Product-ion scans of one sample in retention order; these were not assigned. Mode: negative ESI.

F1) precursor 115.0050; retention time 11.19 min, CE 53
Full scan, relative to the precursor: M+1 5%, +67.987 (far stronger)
  [54.034,74]
  [71.014,100]
  [74.949,62]
  [91.994,81]

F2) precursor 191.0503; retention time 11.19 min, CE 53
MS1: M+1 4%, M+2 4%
  [72.090,54]
  [87.927,68]
  [91.993,69]
  [113.074,100]
  [168.047,65]

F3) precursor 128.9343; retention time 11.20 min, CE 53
  [50.704,12]
  [54.155,14]
  [71.047,12]
  [80.532,16]
  [84.944,100]
  [94.416,13]
  [104.244,15]
  [113.097,15]

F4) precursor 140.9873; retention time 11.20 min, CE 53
  [55.334,71]
  [64.046,88]
  [70.681,79]
  [72.916,85]
  [75.281,96]
  [76.971,81]
  [80.118,82]
  [121.728,100]
  [124.450,95]

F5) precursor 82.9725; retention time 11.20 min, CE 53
  [51.900,29]
  [66.959,100]

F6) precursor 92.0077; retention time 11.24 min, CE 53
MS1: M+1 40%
  [78.124,98]
  [89.937,100]

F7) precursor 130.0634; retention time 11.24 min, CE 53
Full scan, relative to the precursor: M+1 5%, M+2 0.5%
  [88.041,58]
  [89.044,100]
  [91.990,4]

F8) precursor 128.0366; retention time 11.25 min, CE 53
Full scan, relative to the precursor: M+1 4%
  [53.786,23]
  [64.118,32]
  [79.450,31]
  [91.992,100]
  [113.058,34]
  [128.037,89]

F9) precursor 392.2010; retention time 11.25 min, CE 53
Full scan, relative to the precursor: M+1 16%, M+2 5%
  [66.033,2]
  [88.041,100]
  [91.990,7]
  [99.886,3]
  [130.063,8]
  [174.067,3]
  [174.215,3]
  [214.172,3]
  [361.250,3]
  [366.280,3]

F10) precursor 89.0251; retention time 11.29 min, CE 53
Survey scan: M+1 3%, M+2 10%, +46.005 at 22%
  [50.924,2]
  [54.960,2]
  [71.014,3]
  [89.025,100]

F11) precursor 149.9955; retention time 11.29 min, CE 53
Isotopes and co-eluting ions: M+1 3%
  [50.073,37]
  [55.179,39]
  [63.144,40]
  [68.851,37]
  [87.087,44]
  [131.662,43]
  [149.996,100]

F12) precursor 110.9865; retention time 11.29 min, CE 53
  [78.959,100]

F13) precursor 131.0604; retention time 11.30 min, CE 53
  [88.041,56]
  [89.044,100]
  [91.989,3]
  [91.995,3]

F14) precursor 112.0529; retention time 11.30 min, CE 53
  [72.876,7]
  [78.959,14]
  [91.990,16]
  [96.022,12]
  [97.029,13]
  [106.136,9]
  [112.053,100]

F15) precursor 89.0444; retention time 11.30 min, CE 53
  [51.780,69]
  [69.396,87]
  [71.014,100]
  [84.226,95]
  [87.353,76]

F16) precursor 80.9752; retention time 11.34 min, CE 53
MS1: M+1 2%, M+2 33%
  [59.409,100]

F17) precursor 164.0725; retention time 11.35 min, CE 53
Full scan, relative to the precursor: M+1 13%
  [71.937,37]
  [72.009,61]
  [74.025,79]
  [110.848,47]
  [118.053,64]
  [147.047,100]
  [164.073,98]

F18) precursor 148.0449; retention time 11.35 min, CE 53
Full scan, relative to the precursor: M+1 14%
  [61.082,100]
  [72.723,98]
  [105.168,97]

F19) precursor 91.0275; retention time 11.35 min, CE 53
  [80.852,100]

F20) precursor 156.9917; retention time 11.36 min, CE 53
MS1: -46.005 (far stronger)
  [78.959,100]
  [93.941,4]
  [103.094,3]
  [110.987,8]
  [152.918,3]

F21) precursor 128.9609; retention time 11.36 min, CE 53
  [50.518,20]
  [69.324,29]
  [71.801,22]
  [75.853,20]
  [79.822,21]
  [79.919,23]
  [84.944,100]

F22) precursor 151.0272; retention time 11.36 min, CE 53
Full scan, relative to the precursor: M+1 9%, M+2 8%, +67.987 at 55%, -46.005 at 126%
  [53.213,24]
  [62.572,27]
  [79.864,33]
  [120.062,32]
  [151.028,100]

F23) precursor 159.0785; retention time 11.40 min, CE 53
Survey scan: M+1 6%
  [87.057,21]
  [88.041,94]
  [104.987,10]
  [115.089,26]
  [159.079,100]

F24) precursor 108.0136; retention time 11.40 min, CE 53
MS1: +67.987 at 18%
  [61.986,2]
  [61.988,12]
  [63.963,100]
  [64.970,6]
  [91.991,4]
  [108.014,5]

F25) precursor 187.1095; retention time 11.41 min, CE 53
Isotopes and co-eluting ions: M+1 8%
  [74.038,28]
  [91.990,57]
  [126.005,34]
  [145.100,100]

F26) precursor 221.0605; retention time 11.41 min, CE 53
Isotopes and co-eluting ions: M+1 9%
  [51.975,82]
  [52.541,73]
  [63.200,71]
  [78.503,79]
  [88.594,78]
  [96.601,100]
  [120.985,85]
  [218.471,85]

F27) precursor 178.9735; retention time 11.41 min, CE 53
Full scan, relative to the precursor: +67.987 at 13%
  [78.959,100]
  [84.991,9]
  [91.992,9]
  [110.987,8]

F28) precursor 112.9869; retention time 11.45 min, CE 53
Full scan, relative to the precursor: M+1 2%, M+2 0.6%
  [68.996,100]
  [112.987,4]

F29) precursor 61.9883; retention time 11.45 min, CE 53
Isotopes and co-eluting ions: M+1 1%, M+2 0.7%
  [61.988,100]

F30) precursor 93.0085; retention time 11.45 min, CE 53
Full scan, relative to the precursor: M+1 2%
  [51.098,30]
  [54.331,31]
  [54.936,33]
  [56.793,34]
  [93.010,100]

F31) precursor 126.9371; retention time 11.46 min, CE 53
  [70.826,8]
  [82.947,100]
  [84.350,8]
  [86.814,7]
  [89.332,9]
  [91.663,8]
  [101.330,10]
  [122.875,9]

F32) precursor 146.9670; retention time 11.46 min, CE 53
  [61.988,100]
  [62.994,4]
  [65.894,4]
  [71.950,4]
  [72.089,4]
  [91.990,8]
  [102.057,9]
  [103.061,17]
  [129.040,8]

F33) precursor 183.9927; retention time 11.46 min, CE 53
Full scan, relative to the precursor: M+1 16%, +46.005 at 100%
  [54.894,8]
  [55.083,8]
  [57.031,8]
  [68.996,100]
  [69.999,49]
  [74.961,9]
  [112.987,16]
  [113.990,18]
  [173.895,10]

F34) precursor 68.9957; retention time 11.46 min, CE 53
  [67.922,37]
  [69.010,100]

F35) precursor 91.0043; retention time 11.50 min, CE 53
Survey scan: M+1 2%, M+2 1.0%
  [50.110,71]
  [50.978,76]
  [51.046,69]
  [53.709,85]
  [58.571,81]
  [83.628,100]
  [88.194,87]

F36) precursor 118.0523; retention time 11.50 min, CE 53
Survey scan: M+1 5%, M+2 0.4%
  [72.009,49]
  [74.025,100]
  [91.991,3]
  [118.052,37]

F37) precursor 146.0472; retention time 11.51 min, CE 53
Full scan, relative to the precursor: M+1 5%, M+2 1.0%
  [53.955,3]
  [57.064,4]
  [61.988,10]
  [102.057,22]
  [103.060,100]
  [104.923,4]
  [111.956,4]
  [129.040,60]
  [136.978,5]

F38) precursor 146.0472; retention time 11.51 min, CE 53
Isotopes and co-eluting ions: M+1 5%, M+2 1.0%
  [50.797,31]
  [53.089,29]
  [53.786,27]
  [55.113,28]
  [56.740,29]
  [74.014,29]
  [91.991,100]
  [125.549,33]
  [130.041,42]

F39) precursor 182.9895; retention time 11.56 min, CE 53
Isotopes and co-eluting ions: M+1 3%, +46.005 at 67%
  [68.996,100]
  [112.987,25]

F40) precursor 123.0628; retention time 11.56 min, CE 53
  [75.013,44]
  [76.970,9]
  [77.029,100]
  [91.988,10]
  [91.993,22]
  [97.977,10]
  [108.996,8]
  [123.063,32]

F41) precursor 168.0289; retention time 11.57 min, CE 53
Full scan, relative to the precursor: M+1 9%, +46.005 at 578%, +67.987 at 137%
  [91.990,67]
  [100.041,100]
  [102.097,47]
  [164.053,43]
  [168.029,87]

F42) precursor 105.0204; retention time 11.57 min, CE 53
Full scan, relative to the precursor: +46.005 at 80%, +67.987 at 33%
  [59.014,100]
  [105.021,54]

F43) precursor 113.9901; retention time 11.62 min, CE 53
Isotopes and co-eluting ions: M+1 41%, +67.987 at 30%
  [65.973,30]
  [85.995,29]
  [87.061,27]
  [91.987,75]
  [91.993,100]

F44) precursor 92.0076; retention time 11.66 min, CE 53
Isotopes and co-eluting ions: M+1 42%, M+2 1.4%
  [51.027,80]
  [74.952,93]
  [80.713,100]

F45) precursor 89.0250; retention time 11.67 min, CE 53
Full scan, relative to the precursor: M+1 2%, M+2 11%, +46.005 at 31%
  [51.340,3]
  [59.974,4]
  [64.297,3]
  [69.863,3]
  [71.014,5]
  [89.025,100]

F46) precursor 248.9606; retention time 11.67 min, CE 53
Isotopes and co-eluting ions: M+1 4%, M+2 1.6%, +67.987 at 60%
  [56.990,31]
  [99.120,29]
  [112.987,83]
  [113.991,100]
  [138.170,31]
  [140.833,34]

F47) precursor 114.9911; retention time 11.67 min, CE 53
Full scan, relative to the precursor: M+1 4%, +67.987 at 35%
  [50.950,11]
  [51.932,11]
  [60.016,10]
  [60.988,12]
  [63.085,10]
  [65.027,13]
  [65.939,10]
  [68.898,12]
  [69.053,11]
  [76.909,11]
  [78.921,12]
  [87.072,12]
  [89.091,11]
  [91.992,100]
  [95.893,11]
  [95.900,14]
  [108.070,14]
  [112.068,13]

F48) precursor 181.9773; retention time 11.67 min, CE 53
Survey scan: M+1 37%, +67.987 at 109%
  [55.965,33]
  [66.944,34]
  [81.032,29]
  [91.992,90]
  [110.903,36]
  [112.987,63]
  [113.990,100]

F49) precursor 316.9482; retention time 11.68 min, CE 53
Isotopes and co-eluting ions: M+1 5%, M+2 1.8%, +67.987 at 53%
  [70.971,13]
  [91.991,100]
  [112.987,49]
  [113.990,32]

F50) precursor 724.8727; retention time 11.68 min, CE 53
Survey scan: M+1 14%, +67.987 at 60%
  [51.036,3]
  [58.069,3]
  [70.063,3]
  [71.969,3]
  [84.020,3]
  [84.991,4]
  [91.990,9]
  [112.987,100]
  [127.897,4]
  [191.054,3]
  [206.133,3]
  [316.949,5]
  [371.447,4]
  [452.924,17]
  [520.909,9]
  [588.901,16]
  [655.320,4]
  [656.887,5]

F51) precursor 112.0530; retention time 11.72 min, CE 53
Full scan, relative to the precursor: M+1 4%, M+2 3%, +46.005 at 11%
  [58.625,2]
  [67.701,3]
  [68.973,2]
  [78.439,2]
  [81.274,2]
  [90.475,2]
  [109.128,3]
  [112.053,100]

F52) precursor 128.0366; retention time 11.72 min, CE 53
  [50.597,33]
  [60.811,36]
  [69.790,37]
  [91.990,56]
  [92.003,39]
  [128.037,100]

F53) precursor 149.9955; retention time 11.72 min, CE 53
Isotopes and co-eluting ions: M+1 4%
  [51.476,25]
  [61.295,27]
  [64.444,26]
  [68.894,27]
  [72.607,30]
  [77.864,29]
  [91.993,100]
  [123.619,27]
  [124.708,28]
  [134.721,34]
  [135.464,27]
  [149.995,46]

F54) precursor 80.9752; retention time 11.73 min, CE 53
  [57.779,66]
  [61.954,100]
  [62.388,72]

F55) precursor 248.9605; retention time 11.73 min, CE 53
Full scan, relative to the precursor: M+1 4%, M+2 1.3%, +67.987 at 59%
  [52.032,12]
  [52.955,10]
  [68.996,32]
  [91.991,100]

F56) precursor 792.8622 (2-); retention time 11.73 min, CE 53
  [112.987,100]
  [143.951,6]
  [180.974,9]
  [184.836,9]
  [200.041,8]
  [247.175,13]
  [415.366,10]
  [520.910,43]
  [588.896,18]
  [656.885,60]
  [671.973,12]
  [724.876,18]

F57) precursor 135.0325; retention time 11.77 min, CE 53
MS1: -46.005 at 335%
  [65.015,39]
  [66.010,15]
  [89.025,14]
  [91.992,29]
  [92.026,100]
  [135.033,52]

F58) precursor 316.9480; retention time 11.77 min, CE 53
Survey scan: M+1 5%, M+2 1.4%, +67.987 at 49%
  [53.851,91]
  [58.498,90]
  [70.752,100]
  [73.208,99]
  [91.990,97]
  [99.150,88]
  [100.902,93]
  [222.928,100]

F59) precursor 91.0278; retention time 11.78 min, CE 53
  [51.302,83]
  [72.747,98]
  [88.032,100]

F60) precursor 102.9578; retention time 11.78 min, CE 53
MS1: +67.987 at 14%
  [50.833,85]
  [53.284,70]
  [62.048,77]
  [67.954,94]
  [75.786,86]
  [78.881,100]
  [94.574,95]
  [94.842,81]

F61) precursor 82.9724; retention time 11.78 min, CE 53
  [53.070,67]
  [53.165,89]
  [58.178,72]
  [63.795,78]
  [72.136,73]
  [74.609,81]
  [80.558,100]

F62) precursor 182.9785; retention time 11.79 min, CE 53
  [68.996,100]
  [112.987,26]

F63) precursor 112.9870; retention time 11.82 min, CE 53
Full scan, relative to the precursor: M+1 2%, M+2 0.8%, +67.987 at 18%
  [62.077,10]
  [68.996,100]
  [76.049,11]
  [84.991,40]
  [91.989,18]
  [99.893,11]
  [112.987,18]

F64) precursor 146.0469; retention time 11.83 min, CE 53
  [62.915,35]
  [74.064,37]
  [91.989,100]
  [91.994,49]
  [102.057,79]
  [146.047,50]

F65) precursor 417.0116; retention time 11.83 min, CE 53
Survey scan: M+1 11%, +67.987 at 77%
  [91.991,62]
  [127.053,16]
  [145.063,100]
  [167.045,16]
  [284.939,15]

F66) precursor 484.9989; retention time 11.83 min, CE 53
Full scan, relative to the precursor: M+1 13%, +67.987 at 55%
  [62.010,26]
  [91.993,31]
  [112.987,35]
  [115.044,27]
  [127.053,28]
  [145.063,100]
  [247.309,27]
  [392.233,26]

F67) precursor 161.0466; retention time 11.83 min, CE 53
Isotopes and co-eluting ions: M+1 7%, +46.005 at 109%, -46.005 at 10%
  [60.086,48]
  [73.030,100]
  [101.026,88]

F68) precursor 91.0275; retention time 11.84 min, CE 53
  [54.090,83]
  [56.671,86]
  [65.305,89]
  [69.866,100]

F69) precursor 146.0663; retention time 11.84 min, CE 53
  [78.912,36]
  [86.033,40]
  [102.057,100]

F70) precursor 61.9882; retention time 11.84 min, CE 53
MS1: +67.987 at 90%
  [61.988,100]

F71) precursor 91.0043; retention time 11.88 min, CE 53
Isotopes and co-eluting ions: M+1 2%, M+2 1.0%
  [62.161,87]
  [76.247,97]
  [77.642,100]
  [83.294,91]

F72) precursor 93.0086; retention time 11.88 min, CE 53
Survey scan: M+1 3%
  [62.017,37]
  [76.135,46]
  [93.011,100]

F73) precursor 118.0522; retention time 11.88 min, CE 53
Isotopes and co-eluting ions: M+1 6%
  [72.009,36]
  [74.025,100]
  [91.990,13]
  [118.052,33]

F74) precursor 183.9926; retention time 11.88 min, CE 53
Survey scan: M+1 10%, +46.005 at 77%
  [65.057,8]
  [68.996,100]
  [69.999,46]
  [112.987,16]
  [113.990,21]
  [128.094,8]

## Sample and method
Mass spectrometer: Thermo Q Exactive Orbitrap
Preparation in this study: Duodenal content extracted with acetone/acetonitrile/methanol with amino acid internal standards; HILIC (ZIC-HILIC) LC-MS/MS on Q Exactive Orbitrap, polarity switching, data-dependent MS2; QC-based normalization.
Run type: pooled QC
Sample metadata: sample source: Quality Control; treatment group: Quality Control; material: Duodenum; chromatography: HILIC; Merck SeQuant ZIC-HILIC (150 x 2.1 mm, 5 µm)
Title: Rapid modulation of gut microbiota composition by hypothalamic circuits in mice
